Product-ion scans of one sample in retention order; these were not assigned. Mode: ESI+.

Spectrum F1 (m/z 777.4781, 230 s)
163.110 | 6%
179.106 | 20%
217.157 | 12%
219.173 | 65%
346.180 | 7%
468.207 | 8%
524.273 | 33%
592.269 | 13%
616.163 | 3%
617.192 | 4%
618.183 | 13%
630.314 | 6%
630.325 | 4%
648.324 | 41%
648.356 | 11%
686.378 | 16%
704.392 | 25%
742.428 | 8%
742.453 | 6%
760.457 | 6%
760.496 | 4%
777.482 | 100%

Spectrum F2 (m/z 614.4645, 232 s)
119.088 | 1%
133.063 | 2%
133.082 | 1%
177.090 | 22%
245.228 | 1%
281.248 | 2%
317.267 | 3%
333.155 | 1%
415.240 | 4%
429.233 | 2%
489.066 | 2%
555.158 | 1%
561.484 | 1%
563.346 | 2%
569.343 | 1%
569.396 | 2%
578.427 | 1%
579.487 | 2%
597.454 | 1%
597.501 | 3%
597.529 | 1%
614.460 | 100%

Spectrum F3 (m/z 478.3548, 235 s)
88.077 | 20%
88.113 | 100%
229.004 | 3%
436.174 | 6%

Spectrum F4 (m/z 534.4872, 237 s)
74.105 | 5%
83.094 | 9%
84.085 | 6%
88.113 | 6%
100.113 | 78%
143.122 | 10%
144.112 | 20%
144.164 | 5%
229.001 | 6%
372.334 | 4%
397.024 | 12%
397.053 | 31%
411.085 | 8%
411.107 | 24%
413.270 | 4%
433.148 | 33%
439.128 | 34%
451.201 | 18%
474.281 | 5%
517.237 | 24%
517.271 | 38%
534.492 | 100%

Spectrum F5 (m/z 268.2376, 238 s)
84.083 | 23%
106.960 | 15%
108.080 | 23%
125.111 | 21%
126.092 | 14%
141.069 | 12%
142.085 | 10%
143.154 | 46%
149.026 | 27%
152.105 | 49%
167.151 | 18%
169.113 | 13%
185.163 | 11%
209.166 | 46%
226.118 | 23%
226.159 | 21%
233.106 | 9%
250.140 | 13%
251.144 | 14%
251.183 | 53%
251.199 | 10%
268.239 | 100%

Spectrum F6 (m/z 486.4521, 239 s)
55.055 | 2%
83.087 | 10%
88.113 | 37%
100.112 | 73%
102.131 | 3%
149.026 | 3%
253.218 | 2%
324.232 | 4%
387.091 | 3%
387.274 | 3%
399.245 | 21%
399.268 | 2%
399.325 | 2%
403.241 | 4%
426.222 | 4%
426.299 | 10%
433.401 | 3%
441.338 | 3%
451.412 | 2%
469.387 | 6%
486.451 | 100%

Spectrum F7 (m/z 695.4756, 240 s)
59.064 | 2%
219.175 | 26%
242.115 | 5%
269.092 | 2%
433.122 | 3%
489.172 | 4%
579.536 | 3%
580.541 | 100%
597.416 | 5%
622.372 | 4%
635.398 | 5%
678.432 | 2%
678.451 | 16%

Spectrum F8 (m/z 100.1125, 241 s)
53.042 | 4%
55.058 | 100%
83.087 | 74%
100.114 | 60%

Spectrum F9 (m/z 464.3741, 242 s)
74.097 | 66%
88.112 | 2%
100.110 | 1%
171.140 | 2%
181.086 | 2%
207.032 | 5%
223.063 | 6%
266.996 | 8%
281.044 | 4%
281.055 | 8%
343.013 | 2%
355.070 | 24%
357.086 | 4%
363.243 | 2%
431.083 | 2%
447.330 | 2%
464.373 | 100%

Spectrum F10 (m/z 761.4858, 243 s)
179.106 | 4%
219.174 | 87%
688.402 | 4%
744.458 | 12%
761.485 | 100%

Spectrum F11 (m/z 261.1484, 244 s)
98.975 | 100%
99.981 | 27%
140.002 | 36%
141.005 | 17%
141.025 | 5%
141.036 | 6%
158.998 | 11%
159.027 | 3%
159.038 | 17%
159.999 | 20%
160.038 | 34%
200.060 | 11%
201.066 | 8%
201.105 | 4%
219.058 | 9%
244.204 | 2%

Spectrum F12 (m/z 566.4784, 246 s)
71.088 | 1%
88.077 | 2%
88.113 | 24%
100.111 | 1%
147.116 | 2%
161.135 | 1%
215.177 | 1%
233.228 | 1%
251.161 | 1%
265.165 | 1%
287.281 | 1%
307.228 | 1%
321.237 | 2%
369.353 | 48%
391.321 | 1%
419.347 | 6%
461.360 | 6%
479.373 | 28%
506.305 | 1%
549.453 | 2%
566.471 | 100%

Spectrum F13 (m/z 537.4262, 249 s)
59.060 | 5%
59.067 | 20%
83.089 | 4%
100.115 | 14%
152.079 | 2%
282.051 | 2%
385.291 | 8%
386.283 | 3%
417.289 | 25%
433.291 | 32%
535.711 | 12%
537.430 | 100%

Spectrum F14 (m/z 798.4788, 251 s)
100.113 | 3%
113.131 | 2%
119.085 | 1%
149.024 | 19%
167.034 | 6%
184.072 | 13%
261.144 | 3%
279.161 | 5%
391.283 | 68%
408.305 | 2%
431.229 | 1%
565.304 | 2%
698.450 | 2%
699.374 | 7%
738.416 | 3%
762.533 | 2%
780.550 | 31%
781.454 | 2%
781.517 | 2%
798.476 | 100%

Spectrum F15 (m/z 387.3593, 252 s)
59.062 | 12%
74.097 | 7%
88.114 | 8%
100.115 | 10%
131.079 | 8%
135.115 | 4%
156.064 | 11%
173.126 | 47%
215.023 | 4%
215.139 | 16%
233.037 | 4%
247.245 | 4%
326.960 | 4%
327.082 | 34%
327.108 | 8%
327.216 | 4%
328.189 | 15%
342.108 | 5%
370.128 | 8%
370.202 | 34%
370.346 | 6%
387.361 | 100%

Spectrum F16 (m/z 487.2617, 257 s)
59.062 | 2%
83.048 | 5%
88.072 | 3%
88.114 | 1%
97.078 | 4%
100.109 | 1%
133.075 | 2%
159.020 | 3%
171.114 | 2%
171.130 | 2%
196.933 | 2%
211.050 | 2%
215.088 | 2%
323.181 | 3%
339.032 | 3%
353.190 | 23%
427.268 | 1%
487.261 | 100%

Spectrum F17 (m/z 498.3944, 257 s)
83.088 | 2%
88.113 | 6%
100.114 | 36%
199.068 | 3%
199.082 | 4%
299.157 | 4%
316.903 | 5%
344.940 | 14%
372.972 | 14%
378.268 | 8%
385.002 | 6%
399.232 | 4%
399.246 | 4%
399.254 | 9%
399.264 | 6%
415.238 | 4%
435.407 | 6%
440.360 | 3%
442.302 | 3%
463.367 | 4%
481.405 | 4%
498.390 | 100%

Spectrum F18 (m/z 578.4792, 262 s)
100.112 | 3%
263.234 | 3%
279.231 | 3%
307.262 | 2%
419.355 | 5%
431.384 | 2%
449.363 | 3%
461.359 | 6%
479.372 | 26%
525.465 | 9%
543.480 | 28%
560.476 | 3%
561.486 | 100%

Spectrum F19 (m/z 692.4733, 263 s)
59.063 | 8%
74.098 | 2%
100.113 | 1%
104.109 | 1%
123.114 | 1%
184.074 | 6%
438.318 | 1%
595.234 | 3%
629.437 | 1%
632.176 | 6%
636.329 | 1%
657.364 | 3%
657.512 | 1%
675.349 | 1%
675.440 | 2%
675.560 | 1%
692.475 | 100%

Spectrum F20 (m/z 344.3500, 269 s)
88.114 | 2%
89.062 | 1%
98.984 | 6%
100.112 | 3%
152.065 | 2%
153.067 | 2%
174.992 | 8%
215.026 | 4%
228.093 | 1%
233.036 | 3%
250.999 | 6%
251.044 | 2%
257.167 | 2%
327.008 | 11%
327.077 | 60%
327.156 | 1%
327.199 | 8%
344.349 | 100%

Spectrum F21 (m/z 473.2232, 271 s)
117.010 | 3%
147.020 | 19%
147.117 | 5%
159.020 | 3%
165.031 | 8%
210.991 | 6%
225.067 | 2%
229.002 | 8%
305.033 | 9%
361.096 | 20%
387.148 | 2%
417.158 | 100%
473.221 | 44%

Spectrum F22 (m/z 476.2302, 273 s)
147.019 | 4%
147.117 | 4%
148.027 | 3%
149.026 | 4%
215.143 | 3%
223.053 | 3%
229.003 | 3%
272.208 | 3%
306.034 | 3%
335.180 | 5%
336.180 | 4%
361.096 | 4%
362.099 | 3%
363.103 | 7%
364.105 | 8%
393.225 | 3%
417.159 | 71%
418.166 | 13%
419.166 | 38%
420.168 | 100%
459.279 | 6%
476.231 | 82%

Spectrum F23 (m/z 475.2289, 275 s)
147.022 | 7%
148.024 | 4%
165.031 | 3%
210.998 | 3%
229.005 | 4%
335.178 | 4%
361.098 | 3%
362.096 | 3%
363.107 | 8%
363.177 | 3%
389.160 | 3%
417.161 | 5%
418.164 | 29%
419.164 | 100%
475.229 | 73%

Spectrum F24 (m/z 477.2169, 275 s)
147.117 | 2%
159.080 | 2%
193.040 | 2%
213.162 | 3%
215.144 | 10%
223.053 | 14%
243.177 | 3%
271.205 | 17%
279.115 | 27%
305.036 | 12%
335.178 | 49%
361.097 | 35%
417.160 | 100%
477.218 | 7%

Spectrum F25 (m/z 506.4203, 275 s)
70.070 | 2%
88.078 | 19%
88.113 | 60%
100.111 | 1%
116.144 | 2%
129.057 | 2%
171.137 | 3%
227.202 | 14%
377.088 | 16%
407.350 | 22%
433.151 | 12%
471.220 | 5%
489.216 | 19%
489.234 | 4%
489.306 | 6%
506.420 | 100%

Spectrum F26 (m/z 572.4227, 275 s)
55.061 | 1%
83.085 | 1%
100.113 | 12%
184.075 | 2%
361.189 | 5%
361.211 | 1%
417.148 | 2%
417.162 | 3%
417.181 | 2%
417.242 | 2%
417.251 | 3%
417.261 | 2%
417.280 | 2%
447.010 | 1%
473.201 | 1%
473.225 | 5%
473.315 | 15%
537.465 | 4%
537.498 | 1%
572.419 | 100%

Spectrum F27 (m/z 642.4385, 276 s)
119.087 | 2%
239.237 | 3%
385.298 | 6%
456.130 | 2%
487.349 | 2%
505.353 | 7%
509.183 | 3%
511.199 | 2%
512.193 | 8%
513.198 | 10%
568.259 | 4%
569.257 | 10%
621.311 | 4%
624.322 | 5%
625.320 | 100%
625.409 | 15%
642.437 | 10%

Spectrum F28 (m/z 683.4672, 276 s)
336.181 | 3%
454.122 | 3%
455.130 | 3%
509.184 | 3%
510.188 | 10%
511.191 | 18%
566.252 | 7%
567.253 | 17%
621.309 | 4%
622.313 | 17%
623.318 | 100%

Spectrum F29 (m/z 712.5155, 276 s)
88.079 | 12%
88.112 | 34%
89.116 | 12%
90.120 | 11%
184.067 | 7%
509.180 | 15%
621.303 | 29%
621.332 | 15%
624.325 | 8%
643.273 | 12%
644.302 | 22%
694.362 | 71%
695.415 | 17%
695.518 | 20%
712.514 | 100%

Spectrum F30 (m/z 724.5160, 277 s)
100.112 | 5%
101.112 | 5%
102.128 | 34%
103.087 | 4%
103.132 | 12%
104.071 | 2%
184.074 | 7%
434.159 | 3%
509.185 | 5%
510.191 | 3%
511.197 | 3%
565.253 | 2%
567.249 | 6%
621.304 | 14%
622.310 | 29%
623.312 | 100%
625.327 | 5%
683.226 | 68%
707.389 | 3%

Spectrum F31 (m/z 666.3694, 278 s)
335.177 | 3%
433.154 | 3%
453.122 | 3%
509.186 | 13%
565.247 | 10%
621.310 | 100%
666.368 | 67%

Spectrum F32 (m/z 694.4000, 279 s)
74.098 | 13%
579.534 | 10%
621.308 | 4%
694.399 | 100%

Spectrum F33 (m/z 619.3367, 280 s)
509.175 | 100%

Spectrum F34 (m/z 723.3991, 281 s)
100.113 | 4%
101.113 | 3%
102.128 | 22%
103.132 | 4%
509.188 | 3%
510.189 | 6%
565.251 | 2%
566.253 | 5%
621.309 | 19%
622.315 | 100%
624.322 | 2%

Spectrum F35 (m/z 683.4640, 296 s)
59.063 | 6%
335.174 | 1%
410.275 | 2%
510.179 | 3%
511.167 | 1%
545.266 | 2%
545.284 | 1%
563.294 | 1%
566.257 | 2%
567.256 | 3%
610.283 | 4%
621.315 | 2%
622.307 | 3%
622.320 | 1%
623.296 | 7%
623.318 | 24%
623.410 | 1%
623.459 | 5%
624.457 | 1%
630.283 | 1%
666.326 | 1%
683.463 | 100%

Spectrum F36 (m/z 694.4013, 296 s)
74.098 | 8%
407.256 | 1%
579.536 | 50%
694.397 | 100%

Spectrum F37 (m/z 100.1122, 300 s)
53.042 | 4%
55.058 | 100%
83.088 | 74%
100.114 | 62%

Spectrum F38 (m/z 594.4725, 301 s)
83.089 | 1%
100.113 | 24%
184.072 | 2%
379.366 | 1%
415.341 | 2%
419.344 | 1%
433.371 | 2%
445.350 | 2%
445.376 | 1%
456.996 | 1%
457.017 | 3%
463.381 | 3%
487.050 | 5%
495.275 | 1%
508.442 | 2%
559.439 | 1%
559.472 | 5%
577.378 | 3%
577.482 | 7%
594.475 | 100%

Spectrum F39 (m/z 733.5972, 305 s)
184.073 | 27%
675.544 | 100%
733.598 | 17%

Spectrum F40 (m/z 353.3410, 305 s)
59.063 | 18%
69.073 | 100%
74.099 | 7%
84.087 | 25%
100.112 | 8%
125.034 | 17%
127.087 | 13%
156.099 | 19%
157.063 | 15%
210.129 | 28%
226.127 | 12%
232.922 | 12%
252.141 | 18%
254.145 | 6%
254.155 | 46%
254.183 | 25%
266.140 | 6%
266.161 | 19%
285.276 | 26%
293.200 | 13%
295.215 | 30%
335.337 | 7%

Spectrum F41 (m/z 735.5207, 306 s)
184.073 | 22%
185.076 | 7%
186.078 | 2%
514.461 | 4%
617.177 | 4%
638.451 | 5%
676.548 | 14%
677.551 | 100%
697.529 | 12%
705.510 | 8%
735.521 | 27%

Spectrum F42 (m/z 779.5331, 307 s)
184.072 | 6%
185.068 | 1%
514.460 | 9%
617.174 | 2%
638.454 | 14%
697.526 | 61%
698.523 | 2%
717.504 | 3%
719.276 | 3%
748.520 | 1%
779.529 | 100%

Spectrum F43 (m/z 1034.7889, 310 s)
235.189 | 3%
412.372 | 2%
413.272 | 5%
638.428 | 3%
638.463 | 18%
643.305 | 11%
644.286 | 5%
697.527 | 100%
698.521 | 13%
974.596 | 2%
999.723 | 6%
1003.929 | 4%
1004.681 | 2%
1034.787 | 97%

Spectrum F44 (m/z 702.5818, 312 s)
125.000 | 3%
184.073 | 100%
185.076 | 27%
684.550 | 7%
700.320 | 3%

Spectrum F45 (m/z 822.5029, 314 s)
184.075 | 16%
368.168 | 1%
496.338 | 4%
586.324 | 3%
639.491 | 2%
664.474 | 1%
665.480 | 3%
719.417 | 1%
721.016 | 1%
721.042 | 2%
724.525 | 3%
724.560 | 3%
739.513 | 2%
766.446 | 3%
770.535 | 5%
791.529 | 2%
804.558 | 39%
822.508 | 100%

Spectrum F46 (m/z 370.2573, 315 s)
55.057 | 1%
79.057 | 1%
86.097 | 1%
93.073 | 1%
100.111 | 2%
104.110 | 1%
105.065 | 1%
118.921 | 3%
136.929 | 1%
162.948 | 27%
180.953 | 1%
184.069 | 1%
222.017 | 5%
223.104 | 1%
239.147 | 1%
262.253 | 9%
287.141 | 1%
353.189 | 1%
355.254 | 3%
361.253 | 24%
361.281 | 1%
370.257 | 100%

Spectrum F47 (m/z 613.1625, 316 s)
73.045 | 3%
207.032 | 13%
223.058 | 14%
223.074 | 3%
224.070 | 27%
267.002 | 10%
281.052 | 79%
282.053 | 100%
297.086 | 71%
298.085 | 28%
327.972 | 14%
355.067 | 81%
356.072 | 98%
372.099 | 19%
373.077 | 19%
374.088 | 10%
506.073 | 9%
596.138 | 48%
596.375 | 10%
596.456 | 5%

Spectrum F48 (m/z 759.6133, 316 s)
184.074 | 24%
701.561 | 100%
759.605 | 24%

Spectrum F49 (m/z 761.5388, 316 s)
184.073 | 22%
185.077 | 7%
186.080 | 2%
540.473 | 3%
664.469 | 3%
701.990 | 3%
702.563 | 13%
703.568 | 100%
723.538 | 10%
731.525 | 8%
761.550 | 24%

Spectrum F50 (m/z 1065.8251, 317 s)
540.464 | 4%
544.512 | 3%
648.505 | 3%
664.470 | 11%
675.393 | 2%
675.420 | 3%
706.546 | 2%
707.568 | 27%
723.543 | 81%
724.540 | 9%
868.583 | 3%
886.614 | 2%
1030.653 | 2%
1048.698 | 3%
1065.829 | 100%

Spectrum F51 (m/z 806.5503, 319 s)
184.073 | 17%
537.343 | 1%
541.483 | 1%
550.353 | 1%
606.415 | 1%
621.440 | 1%
650.440 | 1%
660.463 | 2%
661.469 | 28%
662.481 | 1%
665.474 | 2%
690.477 | 1%
706.469 | 2%
723.542 | 1%
724.546 | 7%
747.496 | 1%
748.548 | 5%
760.558 | 2%
806.559 | 100%

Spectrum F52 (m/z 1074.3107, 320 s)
540.473 | 4%
664.472 | 12%
665.469 | 9%
723.539 | 100%
724.542 | 54%
725.539 | 4%
1014.419 | 5%
1043.419 | 3%
1074.318 | 100%

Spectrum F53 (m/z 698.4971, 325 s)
119.085 | 33%
413.320 | 6%
416.323 | 10%
514.453 | 5%
515.469 | 71%
519.370 | 17%
533.403 | 9%
638.150 | 15%
638.431 | 6%
638.454 | 9%
639.454 | 100%
639.478 | 31%
653.408 | 7%
653.445 | 93%
653.480 | 11%
681.428 | 5%
681.480 | 5%
681.514 | 9%
695.573 | 5%
695.594 | 6%

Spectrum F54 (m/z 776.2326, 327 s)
147.066 | 1%
184.073 | 5%
185.077 | 1%
207.033 | 2%
221.085 | 1%
223.064 | 6%
267.000 | 6%
281.052 | 17%
297.083 | 6%
341.019 | 15%
355.071 | 39%
371.102 | 41%
389.112 | 3%
415.040 | 3%
429.090 | 22%
445.120 | 24%
503.108 | 15%
519.139 | 6%
617.183 | 2%
725.174 | 1%
741.196 | 17%
776.233 | 100%

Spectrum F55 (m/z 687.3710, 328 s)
184.076 | 100%
344.032 | 20%
627.322 | 92%

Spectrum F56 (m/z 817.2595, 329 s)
59.062 | 9%
179.104 | 19%
184.075 | 4%
219.175 | 35%
220.179 | 3%
470.229 | 9%
526.290 | 4%
582.340 | 4%
632.319 | 4%
688.398 | 6%
711.537 | 5%
730.536 | 4%
730.561 | 4%
744.459 | 7%
744.486 | 4%
758.565 | 9%
759.566 | 10%
759.594 | 6%
765.031 | 7%
782.500 | 6%
800.520 | 36%
817.259 | 100%

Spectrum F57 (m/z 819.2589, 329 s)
59.061 | 6%
162.951 | 1%
179.112 | 5%
184.073 | 5%
219.177 | 9%
430.089 | 2%
471.256 | 2%
616.163 | 13%
616.210 | 4%
715.289 | 3%
746.463 | 5%
760.416 | 6%
760.440 | 18%
761.581 | 16%
767.021 | 5%
785.600 | 3%
789.020 | 2%
802.521 | 14%
819.259 | 100%

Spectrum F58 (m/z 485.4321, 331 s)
59.062 | 21%
59.068 | 6%
83.086 | 4%
88.079 | 6%
132.132 | 5%
240.228 | 2%
425.328 | 7%
468.284 | 3%
468.441 | 7%
485.428 | 100%

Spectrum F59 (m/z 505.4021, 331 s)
59.064 | 100%
101.114 | 10%
371.326 | 20%

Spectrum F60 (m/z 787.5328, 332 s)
184.073 | 27%
185.081 | 3%
219.175 | 2%
220.177 | 3%
221.184 | 2%
444.230 | 3%
503.298 | 3%
602.505 | 1%
602.526 | 3%
604.524 | 2%
646.532 | 2%
668.440 | 1%
727.494 | 3%
727.554 | 2%
728.481 | 4%
728.576 | 2%
729.527 | 5%
729.578 | 7%
749.570 | 3%
770.564 | 3%
780.536 | 1%
787.537 | 100%

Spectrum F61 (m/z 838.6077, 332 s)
184.074 | 12%
753.521 | 4%
755.530 | 5%
778.523 | 2%
779.536 | 2%
780.554 | 100%
838.602 | 34%

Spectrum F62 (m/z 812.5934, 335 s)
184.073 | 16%
627.532 | 6%
754.538 | 100%
812.599 | 57%

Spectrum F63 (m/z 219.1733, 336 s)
79.056 | 2%
91.058 | 2%
98.977 | 17%
105.072 | 3%
107.086 | 1%
117.073 | 1%
119.086 | 5%
121.104 | 3%
131.087 | 1%
133.102 | 4%
143.087 | 1%
145.103 | 1%
159.000 | 3%
159.035 | 4%
161.099 | 1%
161.135 | 4%
173.098 | 2%
175.151 | 2%
187.115 | 2%
188.118 | 2%
203.145 | 27%
219.177 | 100%

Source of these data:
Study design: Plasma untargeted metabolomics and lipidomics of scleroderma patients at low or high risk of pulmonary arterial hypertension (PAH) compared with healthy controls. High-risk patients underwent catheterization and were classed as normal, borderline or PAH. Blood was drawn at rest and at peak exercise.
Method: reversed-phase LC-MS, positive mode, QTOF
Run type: pooled QC
Dataset: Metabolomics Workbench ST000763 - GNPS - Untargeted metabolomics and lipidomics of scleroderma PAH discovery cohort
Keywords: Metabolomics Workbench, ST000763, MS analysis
